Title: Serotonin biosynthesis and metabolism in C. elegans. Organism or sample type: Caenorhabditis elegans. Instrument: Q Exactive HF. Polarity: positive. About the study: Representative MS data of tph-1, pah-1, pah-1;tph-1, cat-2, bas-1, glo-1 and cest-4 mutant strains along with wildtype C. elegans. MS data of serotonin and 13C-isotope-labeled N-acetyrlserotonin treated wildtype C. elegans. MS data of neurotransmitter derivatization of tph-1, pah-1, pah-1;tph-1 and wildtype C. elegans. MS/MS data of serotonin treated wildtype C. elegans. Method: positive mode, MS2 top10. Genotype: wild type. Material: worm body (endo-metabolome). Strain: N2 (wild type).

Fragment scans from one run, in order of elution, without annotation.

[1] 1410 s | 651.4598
strong (>30%): 92.0328 168.1154 298.1282 341.2078 630.7258 649.7988
medium (5-30%): 73.9081 103.1372

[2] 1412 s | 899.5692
strong (>30%): 645.3472 899.5698
medium (5-30%): 175.1081 486.6752 543.9506 556.1545 600.1061 657.3454
weak (<5%): 87.0032 96.8891 163.9084 168.2075 214.9188 310.3377 641.8423

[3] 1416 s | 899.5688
strong (>30%): 645.3433 899.5704
medium (5-30%): 95.9117 347.0932 377.7796 657.3448
weak (<5%): 65.8957 73.0003 88.0496 104.9032 214.0457 314.0375 434.1595 490.8594 685.2554

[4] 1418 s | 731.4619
strong (>30%): 731.4639
medium (5-30%): 73.8955 111.1348 124.0380 152.0080 337.1781 341.3048 355.1876 431.7198 545.3826 663.5535 677.4732 695.4836

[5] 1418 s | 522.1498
strong (>30%): 299.0616 503.1074 522.1511
medium (5-30%): 73.0471 95.0996 101.9979 149.0449 167.0557 239.0946 272.0837 281.0513 344.9760 359.0280 390.2763 415.0347 454.9604 473.4539 482.8761

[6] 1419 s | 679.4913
strong (>30%): 341.2085 679.4876
medium (5-30%): 339.2903 397.2357 619.5176
weak (<5%): 95.8633 112.9653 177.0103 333.2018 448.4493

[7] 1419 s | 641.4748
strong (>30%): 641.4744
medium (5-30%): 92.0366 195.0016 253.9126 258.1395 317.2086 420.1707
weak (<5%): 54.0543 97.1042

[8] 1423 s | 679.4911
strong (>30%): 679.4881
medium (5-30%): 341.2077 397.2354 619.5171
weak (<5%): 59.9053 104.9424 112.0366 143.9679 491.5310 502.4428 583.7995 618.8804 675.3009

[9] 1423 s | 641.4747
strong (>30%): 641.4756
medium (5-30%): 92.0328 153.9668 159.8955 247.0128 250.9303 303.2759 317.2086 343.8431 358.9956 427.3351 427.3822 588.2661
weak (<5%): 86.0255

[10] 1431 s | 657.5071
strong (>30%): 657.5043
medium (5-30%): 98.1136 116.0401 313.7469 399.2820 408.4004 546.0258 592.5392 603.3713

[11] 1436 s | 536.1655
strong (>30%): 299.0616 536.1664
medium (5-30%): 73.0471 91.0577 149.0454 167.0555 239.0949 281.0508 303.0167 344.9760 359.0289 363.3680 389.2950 412.4521 415.0371 425.6625 503.1084 519.1400

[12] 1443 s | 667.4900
strong (>30%): 667.4879
medium (5-30%): 92.0326 119.8583 254.7839 341.2095 412.3680 420.4706 501.9645 565.6225 598.3537 604.4531
weak (<5%): 51.0530 78.9219 84.0992 95.0080 111.0294 266.2929 340.8751

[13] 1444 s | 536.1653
strong (>30%): 299.0616 536.1666
medium (5-30%): 73.0472 91.0577 149.0451 167.0556 239.0949 281.0505 344.9763 359.0282 415.0372 503.1086 519.1399
weak (<5%): 221.0849 223.0639 225.0431 270.1705 389.2941

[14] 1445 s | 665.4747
strong (>30%): 665.4750
medium (5-30%): 60.9427 81.8704 92.0364 94.8949 138.0892 162.1859 216.8303 247.8871 253.7556 266.0695 272.0417 339.1934 555.2844 567.1898 628.2372 631.0969

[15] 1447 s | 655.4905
strong (>30%): 317.2088 655.4887
medium (5-30%): 92.0362 113.0598 373.2348
weak (<5%): 173.0807 472.8255 535.0425

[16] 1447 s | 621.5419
strong (>30%): 421.3085 621.5425
medium (5-30%): 64.0825 66.0357 94.8730 95.0280 101.0398 107.9592 116.0016 125.0917 230.9312 325.3272 352.3753 405.7945 447.3836 462.1190 531.9861

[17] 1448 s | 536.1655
strong (>30%): 299.0617 536.1664
medium (5-30%): 73.0472 91.0576 149.0450 167.0556 239.0953 281.0504 344.9767 359.0289 415.0370 503.1078 519.1401
weak (<5%): 221.0847 223.0641 225.0433 341.0172

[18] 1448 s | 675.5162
strong (>30%): 675.5170
medium (5-30%): 92.0365 96.8651 111.0623 193.9952 211.0104 271.9491 283.8485 284.3002 335.2196 349.8224 391.2432 468.9081 489.1017

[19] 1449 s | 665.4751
strong (>30%): 665.4759
medium (5-30%): 57.0635 60.0682 92.0362 94.8963 145.0910 156.8260 183.9909 196.0123 198.0949 203.1935 241.7763 248.7577 280.2672 339.1930 384.3885 546.2711 561.5622

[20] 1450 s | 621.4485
strong (>30%): 421.3079 621.4493
medium (5-30%): 92.0324 223.1310
weak (<5%): 53.9164 57.0245 71.0326 72.9660 106.0121 117.9742 131.9689 243.0054 280.1402 543.6736

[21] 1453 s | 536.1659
strong (>30%): 167.0556 299.0618 536.1666
medium (5-30%): 73.0472 91.0577 149.0451 223.0638 239.0950 281.0505 344.9767 359.0286 415.0372 503.1085 519.1399
weak (<5%): 221.0847 225.0431 283.0308 389.2949

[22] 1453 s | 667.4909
strong (>30%): 667.4850
medium (5-30%): 115.0733 216.7535 278.7977 308.8497 341.2090 387.1837 454.2806 462.0188

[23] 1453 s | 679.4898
strong (>30%): 679.4893
medium (5-30%): 62.9687 92.0364 330.9722 339.1931 463.3874 499.1457 550.1569 589.0051
weak (<5%): 62.9981 91.0727

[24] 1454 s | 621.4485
strong (>30%): 421.3082 621.4490
medium (5-30%): 223.1305
weak (<5%): 50.0729 122.0976 159.0918 177.1249 198.0104 289.1137 360.7822 464.4972 601.2177

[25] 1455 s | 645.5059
strong (>30%): 645.5034
medium (5-30%): 62.9793 92.0364 237.1971 322.1068 488.8654 533.8704 601.0772 611.2851
weak (<5%): 50.0634 52.9782 77.9665 84.9125 149.1825 182.0007 223.2543 276.1384

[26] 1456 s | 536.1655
strong (>30%): 299.0616 536.1661
medium (5-30%): 73.0472 91.0576 149.0451 167.0556 223.0639 239.0949 281.0503 344.9765 359.0282 415.0372 503.1082 519.1393
weak (<5%): 221.0847 225.0431

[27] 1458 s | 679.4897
strong (>30%): 679.4852
medium (5-30%): 239.2219 339.1933
weak (<5%): 94.0210 117.8795 128.0039 129.9125 145.9419 154.0352 218.1043 310.8084 558.9842

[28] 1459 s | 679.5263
strong (>30%): 92.0364 339.1939 679.5309
medium (5-30%): 53.9133 63.0092 93.9917 95.8810 106.0240 106.1261 204.8643 251.7884 311.8472 316.8160 343.7283 475.8980 541.2653 618.0323

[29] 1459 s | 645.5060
strong (>30%): 645.5026
medium (5-30%): 56.9120 59.0771 90.0760 92.0364 93.1062 138.9133 388.3903 389.1390 474.6797 584.6569 611.2757

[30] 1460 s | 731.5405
strong (>30%): 663.5543
medium (5-30%): 68.0010 70.9230 78.0220 80.9407 87.9932 90.9770 100.0785 102.0539 133.9472 218.8436 251.9804 301.7586 315.3931

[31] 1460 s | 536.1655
strong (>30%): 167.0556 299.0616 536.1664
medium (5-30%): 73.0472 91.0576 149.0450 225.0430 239.0949 281.0505 344.9766 359.0286 415.0365 503.1077 519.1393
weak (<5%): 221.0848 223.0636 389.2949

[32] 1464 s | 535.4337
strong (>30%): 299.0617 535.4341
medium (5-30%): 73.0472 91.0578 92.0329 149.0451 167.0556 225.0432 239.0946 281.0509 344.9762 359.0284 389.2951 415.0368 503.1095 519.1400
weak (<5%): 221.0853 223.0639

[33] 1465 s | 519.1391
strong (>30%): 299.0616
medium (5-30%): 73.0473 91.0576 149.0452 167.0555 221.0843 239.0954 244.1133 281.0507 344.9768 415.0385 503.1087
weak (<5%): 109.0888 179.0197 367.9597 380.9391 389.1952 519.1403

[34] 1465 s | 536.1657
strong (>30%): 299.0617 536.1664
medium (5-30%): 73.0472 91.0576 149.0451 167.0556 223.0637 239.0951 281.0507 344.9763 359.0285 415.0368 503.1082 519.1395
weak (<5%): 221.0845 225.0429

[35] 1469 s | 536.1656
strong (>30%): 299.0617 536.1661
medium (5-30%): 73.0472 91.0576 149.0450 167.0554 223.0641 239.0949 281.0508 344.9760 359.0279 389.2953 415.0363 492.2044 503.1071 519.1373
weak (<5%): 308.2876 342.6858

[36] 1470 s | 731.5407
strong (>30%): 663.5536
medium (5-30%): 54.0767 58.9017 67.9322 90.9769 92.0326 106.0998 311.6641 404.6526 439.9969 624.0289 731.5375

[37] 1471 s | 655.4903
strong (>30%): 655.4844
medium (5-30%): 55.0313 95.0289 142.9555 147.0581 172.9906 222.2054 317.2101 368.3796 373.2364 384.0059 415.7108 432.4261 508.4061 607.1057 637.3926

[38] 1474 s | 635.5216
strong (>30%): 635.5215
medium (5-30%): 53.9900 62.8901 91.1248 92.0366 93.9817 95.9467 98.0030 115.0054 314.7904 348.9823 442.9648

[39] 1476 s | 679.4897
strong (>30%): 339.1929 679.4841
medium (5-30%): 341.3049 395.2190
weak (<5%): 52.9173 61.0114 62.9772 65.0222 90.0926 113.0687 338.9074 394.1067 448.6748 511.2561 527.8599 556.7455 664.5473

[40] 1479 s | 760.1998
strong (>30%): 355.0708 371.1010
medium (5-30%): 73.0471 91.0577 92.0324 99.8652 149.1772 166.1060 223.0640 234.2518 285.0100 299.0619 359.0280 445.1210 450.8522 683.1025 685.1457 712.8835

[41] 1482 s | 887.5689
strong (>30%): 887.5698
medium (5-30%): 92.0324 101.8733 124.8457 218.0332 233.1048 250.8911 282.8594 295.2245 512.1436 590.1184 613.1576 617.3116 631.5428 645.3451 673.3729 824.8665 867.2369

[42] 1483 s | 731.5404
strong (>30%): 663.5536
medium (5-30%): 69.8849 90.9768 110.9119 378.2263 433.0960 731.5386

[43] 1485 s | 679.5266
strong (>30%): 92.0363 339.1922 341.3065 395.2192
medium (5-30%): 85.9557 92.9721 95.9920 104.0273 104.1412 104.9905 110.0528 126.8597 273.8745 296.3238 321.1605 410.8208 554.2474 656.4145

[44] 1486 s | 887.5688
strong (>30%): 887.5705
medium (5-30%): 144.9359 213.9582 329.1521 352.6514 374.2998 434.0117 617.3143 645.3444 671.7380

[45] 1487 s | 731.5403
strong (>30%): 663.5536
medium (5-30%): 90.9770 92.0328 194.1819 201.0644 241.1155 247.9721 255.9472 305.0675 465.8243 490.4647 608.0285 700.4351 711.1877
weak (<5%): 78.0592 110.9901 130.1691 205.2129

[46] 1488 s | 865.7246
strong (>30%): 865.7264
medium (5-30%): 67.0546 67.9198 91.9269 92.0364 127.0364 153.1188 221.9246 238.8518 292.8999 322.3686 421.8956 510.4096 571.4565 575.5029 619.0535 739.3123

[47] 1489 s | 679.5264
strong (>30%): 679.5353
medium (5-30%): 61.9866 68.9007 92.0326 138.9661 321.1241 339.1930 351.1273 385.9505 460.8721 580.7720 604.5783

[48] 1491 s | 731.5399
strong (>30%): 663.5534
medium (5-30%): 90.9769 92.0369 235.7968 373.8338 728.1351 731.5325
weak (<5%): 70.0473 84.0724 191.1530 228.1224 274.9803 319.1019 438.7679 663.6041

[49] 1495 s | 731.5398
strong (>30%): 663.5539
medium (5-30%): 90.9769 92.0365 414.3927 601.0164 651.0683 731.5411
weak (<5%): 98.9392 141.8970 216.0708 221.1989 378.1248 386.0483 403.2978 608.4138 652.5485

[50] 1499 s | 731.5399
strong (>30%): 663.5540
medium (5-30%): 90.9769 663.5013
weak (<5%): 95.0468 111.8782 131.9431 208.9330 278.7008 321.8953 341.0720 375.3336

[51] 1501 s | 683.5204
strong (>30%): 683.5198
medium (5-30%): 59.0765 92.0327 229.0125 315.6668 359.0280 370.7304 414.7310 451.5275

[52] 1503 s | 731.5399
strong (>30%): 663.5535
medium (5-30%): 90.9769 161.1427 216.2502 232.7958 425.1675 534.5884 603.1579 696.8163 731.5358
weak (<5%): 59.9973 100.0928 105.1458 160.9188

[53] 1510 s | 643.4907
strong (>30%): 643.4869
medium (5-30%): 92.0364 317.2078 373.2353
weak (<5%): 65.0780 69.9664 84.0025 151.0218 197.1679 222.1834 223.8692 267.9224 390.4482 393.9678 485.7341 606.5355

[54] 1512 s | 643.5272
strong (>30%): 317.2083 643.5294
medium (5-30%): 78.9904 202.1902 232.0885 373.2356

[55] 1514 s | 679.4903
strong (>30%): 679.4900
medium (5-30%): 54.0136 84.1157 92.0365 127.1177 128.8990 131.1410 193.8151 200.8135 204.2363 311.2903 339.1930

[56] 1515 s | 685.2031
strong (>30%): 73.0472 91.0576 225.0432 239.0947 359.0280 360.0290 430.0907 685.2030
medium (5-30%): 149.0451 167.0557 240.0961 285.0101 299.0619 341.0179 342.0179 355.0695 356.0706 429.0883

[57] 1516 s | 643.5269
strong (>30%): 643.5343
medium (5-30%): 101.8943 132.0712 138.1207 317.2088 559.4553
weak (<5%): 56.8914

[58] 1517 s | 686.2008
strong (>30%): 73.0472 91.0576 359.0284 361.0256 431.0869 686.2023
medium (5-30%): 92.0362 149.0455 167.0555 225.0432 239.0949 285.0098 287.0067 299.0624 355.0698 357.0674 360.0291 429.0893

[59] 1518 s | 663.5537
strong (>30%): 663.5524
medium (5-30%): 92.0327
weak (<5%): 57.0712 82.0168 115.1380 124.8815 192.1965 203.9446 218.2584 243.0717 256.8482 273.8401 381.3173 383.2499

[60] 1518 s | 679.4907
strong (>30%): 679.4906
medium (5-30%): 77.0157 92.0327 106.8441 146.1051 152.0597 154.9280 157.9053 192.2180 339.1932 346.8072 385.9211 450.0753 482.9103 491.0520 508.3611 548.0892 656.7672
